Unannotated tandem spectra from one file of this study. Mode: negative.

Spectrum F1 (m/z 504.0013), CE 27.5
mz           Int. %
-------------------------
59.0138      26
61.9883      100
174.9926     6
204.0001     6
217.0029     25
218.0067     7
219.9775     43
360.0166     7
361.0137     8
361.9858     19

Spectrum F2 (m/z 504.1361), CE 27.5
mz           Int. %
-------------------------
59.0137      7
61.9883      100
71.0139      3
163.0400     8
178.0636     6
193.0868     12
227.0714     5

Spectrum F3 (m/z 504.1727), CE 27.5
mz           Int. %
-------------------------
61.9883      100

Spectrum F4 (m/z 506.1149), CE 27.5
mz           Int. %
-------------------------
61.9883      100

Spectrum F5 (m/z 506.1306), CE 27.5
mz           Int. %
-------------------------
61.9883      100

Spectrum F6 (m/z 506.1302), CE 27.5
mz           Int. %
-------------------------
61.9883      100
339.1230     5

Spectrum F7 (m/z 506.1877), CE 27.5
mz           Int. %
-------------------------
61.9883      100
138.0561     4
164.0353     7

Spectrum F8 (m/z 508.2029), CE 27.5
mz           Int. %
-------------------------
61.9883      100

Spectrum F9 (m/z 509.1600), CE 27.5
mz           Int. %
-------------------------
211.0399     6
239.0715     6
403.0979     6
419.0923     13
432.1004     6
448.0943     12
462.1109     8
463.1182     24
494.1365     10
509.1604     100

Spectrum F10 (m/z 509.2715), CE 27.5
mz           Int. %
-------------------------
61.9883      100

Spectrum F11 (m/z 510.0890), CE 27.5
mz           Int. %
-------------------------
59.0138      10
61.9883      100
227.0349     26
255.0300     34
256.0355     4
284.0328     47
285.0399     13
447.0935     73
448.0977     7

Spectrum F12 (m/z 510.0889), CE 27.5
mz           Int. %
-------------------------
61.9883      67
227.0349     32
255.0302     43
256.0361     6
284.0327     56
285.0406     16
447.0931     100
448.0970     9

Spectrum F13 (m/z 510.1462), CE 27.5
mz           Int. %
-------------------------
61.9883      100

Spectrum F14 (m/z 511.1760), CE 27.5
mz           Int. %
-------------------------
198.0686     7
226.0634     50
227.0677     4
241.0521     5
241.0870     100
242.0905     6
255.0656     5
511.1786     5

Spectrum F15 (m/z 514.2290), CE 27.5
mz           Int. %
-------------------------
61.9883      100

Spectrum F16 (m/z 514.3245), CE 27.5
mz           Int. %
-------------------------
61.9883      100

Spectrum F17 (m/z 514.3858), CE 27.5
mz           Int. %
-------------------------
61.9883      100
70.0210      3

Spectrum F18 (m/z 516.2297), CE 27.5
mz           Int. %
-------------------------
61.9883      100

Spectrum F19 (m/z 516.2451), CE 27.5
mz           Int. %
-------------------------
61.9883      100

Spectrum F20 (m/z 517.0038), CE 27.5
mz           Int. %
-------------------------
59.0138      64
174.9924     26
201.0253     8
217.0029     100
359.0146     13
374.9920     55

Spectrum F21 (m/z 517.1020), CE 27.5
mz           Int. %
-------------------------
59.0138      12
71.0139      5
99.9259      13
115.9208     21
116.9286     100
117.9287     4
135.0453     21
179.0350     23
473.1117     5
517.1014     20

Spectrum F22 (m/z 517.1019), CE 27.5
mz           Int. %
-------------------------
59.0138      8
99.9259      12
115.9208     24
116.9286     100
146.0375     8
160.0167     19
175.0400     22
179.0714     8
337.0930     20
517.1018     17

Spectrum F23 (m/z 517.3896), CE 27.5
mz           Int. %
-------------------------
59.0138      100

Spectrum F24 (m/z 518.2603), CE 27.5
mz           Int. %
-------------------------
61.9883      100

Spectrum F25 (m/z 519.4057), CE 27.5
mz           Int. %
-------------------------
59.0138      90
61.9882      7
78.9591      69
96.9696      10
152.9959     100
242.0552     3
375.3470     4
389.3539     3
433.2351     43
498.2926     4

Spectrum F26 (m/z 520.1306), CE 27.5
mz           Int. %
-------------------------
61.9883      100

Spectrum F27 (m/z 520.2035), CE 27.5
mz           Int. %
-------------------------
61.9883      100

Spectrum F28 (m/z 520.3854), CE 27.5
mz           Int. %
-------------------------
54.7235      28
61.9881      100
62.8112      35
71.4743      48
134.5565     30
298.6610     31
299.6050     36

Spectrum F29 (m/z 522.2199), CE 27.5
mz           Int. %
-------------------------
59.0138      4
61.9883      100

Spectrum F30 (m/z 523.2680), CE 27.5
mz           Int. %
-------------------------
59.0138      51
61.9882      96
157.9120     36
220.1593     34
279.8308     36
450.1110     71
465.1372     80
508.1519     100
513.3011     38
520.5701     41

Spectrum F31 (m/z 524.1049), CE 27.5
mz           Int. %
-------------------------
59.0137      7
61.9883      43
297.0406     11
298.0482     65
313.0714     13
326.0438     8
341.0667     100
342.0699     9
461.1090     83
462.1124     8

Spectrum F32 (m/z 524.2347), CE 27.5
mz           Int. %
-------------------------
61.9883      100

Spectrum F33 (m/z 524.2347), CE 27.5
mz           Int. %
-------------------------
61.9883      100

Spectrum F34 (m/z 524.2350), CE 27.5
mz           Int. %
-------------------------
59.0139      3
61.9883      100

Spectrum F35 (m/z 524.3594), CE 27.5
mz           Int. %
-------------------------
61.9883      100
70.0379      4

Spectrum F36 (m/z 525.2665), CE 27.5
mz           Int. %
-------------------------
61.9883      100

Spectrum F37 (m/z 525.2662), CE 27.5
mz           Int. %
-------------------------
61.9883      100

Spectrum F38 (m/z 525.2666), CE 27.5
mz           Int. %
-------------------------
61.9883      100

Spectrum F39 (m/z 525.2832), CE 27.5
mz           Int. %
-------------------------
51.0623      23
79.8687      22
172.9489     24
373.2409     24
452.1259     35
467.1496     51
510.1666     100

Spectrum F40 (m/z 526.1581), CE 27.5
mz           Int. %
-------------------------
61.9883      100

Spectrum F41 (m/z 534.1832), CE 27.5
mz           Int. %
-------------------------
61.9883      100

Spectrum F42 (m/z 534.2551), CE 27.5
mz           Int. %
-------------------------
61.9883      41
213.0558     13
214.0590     13
241.0507     34
242.0539     35
256.0741     60
257.0775     76
271.0976     65
272.1010     100
434.1534     29

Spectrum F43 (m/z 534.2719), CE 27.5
mz           Int. %
-------------------------
59.0138      4
61.9883      100
112.9885     9
154.9984     6
279.2329     7
281.2386     4

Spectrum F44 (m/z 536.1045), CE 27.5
mz           Int. %
-------------------------
59.0138      7
61.9883      98
117.0346     12
173.0245     7
175.0034     9
293.0455     100
294.0485     6
413.0874     63
414.0908     5
473.1091     16

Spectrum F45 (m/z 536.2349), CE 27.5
mz           Int. %
-------------------------
61.9883      100

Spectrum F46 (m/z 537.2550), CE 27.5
mz           Int. %
-------------------------
75.0087      100
134.0376     4
160.0166     5
175.0398     4

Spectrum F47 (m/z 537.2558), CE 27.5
mz           Int. %
-------------------------
61.9883      66
78.9590      22
140.0116     5
196.0378     10
241.2170     11
255.2329     100
256.2357     6
452.2780     49
453.2792     4
537.2556     23

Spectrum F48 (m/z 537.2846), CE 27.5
mz           Int. %
-------------------------
59.0137      74
61.9882      100
111.1323     47
115.0353     41
254.0592     58
269.0819     50
321.6904     48
522.1287     75

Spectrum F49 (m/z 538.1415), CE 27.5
mz           Int. %
-------------------------
59.0138      5
61.9883      100
89.0244      4

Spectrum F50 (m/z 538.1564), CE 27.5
mz           Int. %
-------------------------
61.9883      100

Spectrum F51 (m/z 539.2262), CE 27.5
mz           Int. %
-------------------------
59.0137      97
61.9883      45
71.0137      80
100.1330     30
101.0244     57
461.2380     100
503.2480     94

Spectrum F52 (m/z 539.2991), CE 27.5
mz           Int. %
-------------------------
61.9882      100
91.9956      27
99.1295      33
117.9630     31
127.0694     30

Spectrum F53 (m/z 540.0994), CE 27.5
mz           Int. %
-------------------------
61.9883      100
243.0295     8
271.0244     7
285.0405     4
314.0428     12
477.1035     26

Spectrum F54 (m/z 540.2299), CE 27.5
mz           Int. %
-------------------------
61.9883      100

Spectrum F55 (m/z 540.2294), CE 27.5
mz           Int. %
-------------------------
61.9883      100

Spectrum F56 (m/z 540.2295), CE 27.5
mz           Int. %
-------------------------
61.9883      100

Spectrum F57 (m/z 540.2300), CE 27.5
mz           Int. %
-------------------------
61.9883      100

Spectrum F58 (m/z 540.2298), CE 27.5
mz           Int. %
-------------------------
61.9883      100

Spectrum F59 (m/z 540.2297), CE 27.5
mz           Int. %
-------------------------
61.9883      100
88.9880      6

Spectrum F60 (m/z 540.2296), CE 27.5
mz           Int. %
-------------------------
61.9883      100

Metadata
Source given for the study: Arundina graminifolia
Mass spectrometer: Q Exactive
Data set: Reference metabolome of Arundina graminifolia, several tissues, redundant spectra removed
